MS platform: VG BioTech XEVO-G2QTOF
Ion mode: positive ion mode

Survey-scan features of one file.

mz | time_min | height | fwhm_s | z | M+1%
284.915 | 10.25 | 1.8e2 | 4 | - | -
279.229 | 10.26 | 1.9e2 | 2 | - | -
205.198 | 10.26 | 1.8e2 | 2 | - | -
110.019 | 10.26 | 3.0e2 | 1 | - | -
156.991 | 10.26 | 1.7e2 | 2 | - | -
509.384 | 10.26 | 1.6e2 | 5 | - | -
160.101 | 10.26 | 1.4e2 | 3 | - | -
147.933 | 10.27 | 2.5e2 | 3 | - | -
255.236 | 10.27 | 1.9e2 | 2 | - | -
138.055 | 10.27 | 1.6e2 | 11 | - | -
140.996 | 10.27 | 2.6e2 | 2 | - | -
297.240 | 10.27 | 1.7e2 | 2 | - | -
171.151 | 10.27 | 1.3e2 | 3 | - | -
701.289 | 10.28 | 3.3e2 | 3 | - | -
281.250 | 10.28 | 1.8e2 | 3 | - | -
701.275 | 10.28 | 2.1e2 | 4 | - | -
90.502 | 10.28 | 2.0e2 | 3 | - | -
147.928 | 10.28 | 1.9e2 | 1 | - | -
591.274 | 10.28 | 1.4e2 | 2 | - | -
151.033 | 10.28 | 1.4e2 | 3 | - | -
465.264 | 10.29 | 3.1e2 | 1 | - | -
85.075 | 10.29 | 2.0e2 | 4 | - | -
223.989 | 10.29 | 4.2e2 | 4 | - | -
91.503 | 10.29 | 2.7e2 | 5 | - | -
409.269 | 10.29 | 2.0e2 | 3 | - | -
114.017 | 10.30 | 1.4e2 | 1 | - | -
142.123 | 10.31 | 2.6e2 | 2 | - | -
190.958 | 10.31 | 2.0e2 | 5 | - | -
169.089 | 10.31 | 1.9e2 | 4 | - | -
465.256 | 10.31 | 1.8e2 | 5 | - | -
130.049 | 10.31 | 3.6e2 | 3 | - | -
142.120 | 10.31 | 2.1e2 | 1 | - | -
149.021 | 10.31 | 1.4e2 | 3 | - | -
176.093 | 10.32 | 2.4e2 | 1 | - | -
611.296 | 10.32 | 1.7e2 | 4 | - | -
148.060 | 10.32 | 2.8e2 | 6 | - | -
163.035 | 10.33 | 2.2e2 | 3 | - | -
106.084 | 10.33 | 2.0e2 | 1 | - | -
160.097 | 10.33 | 1.6e2 | 3 | - | -
333.246 | 10.33 | 1.6e2 | 3 | - | -
